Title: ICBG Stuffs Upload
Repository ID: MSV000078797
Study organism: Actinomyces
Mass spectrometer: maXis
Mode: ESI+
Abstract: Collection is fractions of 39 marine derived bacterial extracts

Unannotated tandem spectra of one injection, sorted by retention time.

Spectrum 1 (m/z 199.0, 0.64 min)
84.6 36
116.9 46
122.9 55
134.9 34
139.0 72
141.0 44
159.0 38
175.0 100
177.0 51
193.0 35

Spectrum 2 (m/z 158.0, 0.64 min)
89.0 65
107.0 59
108.5 25
116.0 100
116.5 30
125.0 42
126.0 50
134.0 76
138.0 33
143.0 70

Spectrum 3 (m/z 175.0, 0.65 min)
75.4 20
89.0 28
110.1 23
127.0 20
139.0 56
141.0 34
148.9 19
157.0 59
159.0 20
175.0 100

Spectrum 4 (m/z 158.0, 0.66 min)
58.3 25
107.0 21
116.0 23
116.5 20
116.9 35
124.9 24
125.0 100
134.9 45
145.0 21
153.0 22

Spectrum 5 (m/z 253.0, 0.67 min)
134.9 22
137.5 18
168.9 23
180.9 19
198.9 78
200.9 30
201.9 18
216.4 17
216.9 60
235.0 100

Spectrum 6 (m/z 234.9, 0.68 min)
134.9 36
155.9 39
180.9 39
182.7 46
182.9 39
198.9 100
201.9 37
216.9 71
235.0 71
235.0 42

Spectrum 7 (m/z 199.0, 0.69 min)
121.0 42
122.9 57
139.0 57
143.1 38
153.9 38
157.0 79
159.0 57
175.0 100
186.9 36
199.1 41

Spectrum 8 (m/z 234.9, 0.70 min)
57.4 29
177.9 28
198.9 100
199.0 28
200.9 27
203.9 30
208.9 33
216.9 38
234.9 71
234.9 39

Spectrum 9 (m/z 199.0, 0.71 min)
119.2 20
138.9 46
140.0 27
141.0 41
157.0 100
162.0 21
175.0 30
175.0 24
176.0 20
195.0 20

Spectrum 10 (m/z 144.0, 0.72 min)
48.4 37
98.0 39
116.0 100
120.9 52
125.0 40
126.0 43
134.0 54
134.9 100
135.0 52
144.0 41

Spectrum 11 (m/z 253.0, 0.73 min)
156.0 18
180.9 21
198.9 100
199.9 23
200.9 22
208.9 17
216.9 59
218.9 25
234.9 76
235.9 24

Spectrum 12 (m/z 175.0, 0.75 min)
61.6 19
107.0 19
121.0 36
125.0 19
134.0 37
137.4 21
139.0 53
157.0 64
159.0 24
175.0 100
